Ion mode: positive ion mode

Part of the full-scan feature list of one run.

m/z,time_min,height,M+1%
666.621,16.93,4.3e1,-
575.474,16.93,3.3e1,-
675.606,16.93,2.9e1,-
304.961,16.93,2.6e1,-
701.600,16.93,2.0e1,-
519.436,16.93,1.8e1,-
634.568,16.94,7.0e1,-
265.952,16.94,5.7e1,-
644.552,16.94,5.5e1,-
562.492,16.94,5.5e1,-
603.509,16.94,4.8e1,-
609.558,16.94,4.8e1,-
628.525,16.94,4.1e1,-
686.595,16.94,3.6e1,-
700.610,16.94,3.3e1,-
618.545,16.95,7.5e1,-
642.539,16.95,4.7e1,-
633.563,16.95,4.2e1,-
702.632,16.95,3.9e1,-
496.449,16.95,3.2e1,-
565.512,16.95,3.1e1,-
471.302,16.95,2.7e1,-
638.604,16.96,5.7e1,-
554.516,16.96,4.9e1,-
637.600,16.96,4.1e1,-
659.563,16.96,3.4e1,-
746.666,16.96,2.2e1,-
688.611,16.96,4.9e1,-
593.368,16.97,3.8e1,-
957.457,16.97,3.0e1,-
569.545,16.98,2.0e1,-
254.241,16.99,4.8e1,-
282.265,16.99,3.8e1,-
626.497,16.99,2.7e1,-
374.284,17.00,7.8e1,-
267.170,17.00,5.4e1,-
175.147,17.00,4.9e1,-
699.593,17.00,3.8e1,-
211.167,17.00,3.7e1,-
284.174,17.01,8.2e1,-
340.646,17.01,7.8e1,-
954.538,17.01,3.1e1,-
779.423,17.02,2.7e1,-
586.488,17.03,3.5e1,-
443.300,17.03,3.1e1,-
557.426,17.03,2.3e1,-
733.679,17.03,1.8e1,-
638.598,17.04,7.2e1,-
635.569,17.04,6.0e1,-
229.134,17.04,4.1e1,-
273.156,17.04,3.8e1,-
742.663,17.04,2.5e1,-
582.548,17.05,7.8e1,-
536.478,17.05,7.4e1,-
595.556,17.05,6.3e1,-
706.643,17.05,4.7e1,-
670.573,17.05,4.2e1,-
933.440,17.05,3.7e1,-
758.668,17.05,2.2e1,-
484.455,17.05,1.8e1,-
596.569,17.06,7.9e1,-
603.509,17.06,5.0e1,-
628.526,17.06,4.7e1,-
789.472,17.06,3.1e1,-
585.549,17.06,2.5e1,-
853.379,17.06,2.5e1,-
497.455,17.06,1.7e1,-
541.407,17.06,1.5e1,-
540.510,17.07,7.0e1,-
607.538,17.07,6.7e1,-
595.551,17.07,6.4e1,-
605.534,17.07,6.4e1,-
637.584,17.07,5.5e1,-
565.500,17.07,5.5e1,-
702.634,17.07,5.1e1,-
567.528,17.07,4.8e1,-
548.485,17.07,4.8e1,-
512.483,17.07,4.4e1,-
615.504,17.07,3.8e1,-
469.899,17.07,3.3e1,-
521.457,17.07,2.3e1,-
542.407,17.07,2.3e1,-
541.522,17.07,2.2e1,-
604.535,17.07,9.0e1,-
610.575,17.07,8.7e1,-
630.548,17.07,6.3e1,-
645.555,17.07,4.7e1,-
643.537,17.07,4.3e1,-
597.561,17.07,4.1e1,-
508.450,17.07,4.0e1,53
683.565,17.07,2.6e1,-
604.528,17.08,9.1e1,-
692.645,17.08,5.8e1,61
577.498,17.08,5.2e1,-
665.619,17.08,4.5e1,-
587.473,17.08,4.1e1,-
573.466,17.08,3.5e1,-
532.444,17.08,3.5e1,-
601.499,17.08,3.4e1,-
1104.652,17.08,2.8e1,-
893.396,17.08,1.6e1,-
630.540,17.09,6.8e1,-
649.591,17.09,5.9e1,-
273.152,17.09,5.5e1,-
766.498,17.09,5.3e1,-
631.541,17.09,5.2e1,-
600.499,17.09,4.2e1,-
510.463,17.09,4.1e1,52
523.463,17.09,3.5e1,-
368.373,17.09,2.4e1,-
514.499,17.09,2.2e1,-
490.401,17.09,1.7e1,-
660.583,17.10,8.3e1,-
621.558,17.10,6.9e1,-
581.539,17.10,6.7e1,-
548.466,17.10,5.4e1,-
748.470,17.10,3.8e1,-
575.499,17.10,3.6e1,-
547.452,17.10,3.2e1,-
627.507,17.10,3.2e1,-
544.445,17.10,2.9e1,-
709.472,17.11,8.3e1,-
568.539,17.11,7.6e1,-
672.575,17.11,6.2e1,-
574.486,17.11,5.4e1,-
522.471,17.11,5.3e1,-
677.616,17.11,4.1e1,-
753.483,17.11,3.5e1,-
701.631,17.11,2.9e1,-
471.296,17.11,2.5e1,-
570.416,17.11,2.5e1,-
557.429,17.11,2.1e1,-
596.564,17.12,9.2e1,-
742.443,17.12,7.9e1,67
609.561,17.12,7.2e1,-
602.511,17.12,6.3e1,-
617.527,17.12,6.1e1,-
591.515,17.12,6.0e1,-
642.539,17.12,4.9e1,-
736.494,17.12,3.4e1,-
393.278,17.12,2.4e1,-
690.105,17.12,1.7e1,-
624.592,17.12,6.5e1,-
144.984,17.12,5.8e1,-
637.597,17.12,4.7e1,-
561.469,17.12,3.5e1,-
482.428,17.12,2.8e1,-
498.465,17.12,2.7e1,-
527.508,17.12,2.1e1,-
438.363,17.12,1.4e1,-
673.590,17.13,3.4e1,-
535.458,17.13,3.1e1,-
661.587,17.14,4.7e1,-
641.531,17.14,4.5e1,-
686.146,17.14,3.9e1,-
533.445,17.14,3.1e1,-
468.423,17.14,1.7e1,-
466.388,17.14,1.7e1,-
607.546,17.15,7.6e1,-
638.606,17.15,7.4e1,-
615.508,17.15,5.4e1,-
565.511,17.15,5.4e1,-
614.508,17.15,4.8e1,-
586.480,17.15,4.2e1,-
401.920,17.15,3.2e1,-
683.571,17.15,3.1e1,-
740.625,17.15,3.0e1,-
525.483,17.15,2.9e1,-
571.433,17.15,2.9e1,-
860.522,17.15,2.3e1,-
766.668,17.15,1.9e1,-
513.495,17.15,1.8e1,-
652.607,17.16,7.9e1,-
563.486,17.16,4.6e1,-
510.459,17.16,4.5e1,-
541.512,17.16,2.8e1,-
568.530,17.17,8.0e1,-
616.526,17.17,7.5e1,-
619.535,17.17,6.6e1,-
684.147,17.17,6.6e1,69
698.176,17.17,2.4e1,-
662.594,17.18,8.0e1,-
584.565,17.18,4.6e1,-
546.462,17.18,4.4e1,-
679.622,17.18,4.3e1,-
556.531,17.18,4.1e1,-
714.617,17.18,4.1e1,-
304.961,17.18,3.6e1,-
506.429,17.18,3.3e1,-
559.460,17.18,2.9e1,-
821.490,17.18,2.6e1,-
509.454,17.18,2.0e1,-
630.544,17.18,7.0e1,-
673.578,17.18,3.9e1,-
691.635,17.18,2.9e1,-
633.556,17.19,6.4e1,-
548.477,17.19,6.1e1,-
536.472,17.19,5.9e1,-
534.460,17.19,5.2e1,-
549.476,17.19,4.3e1,-
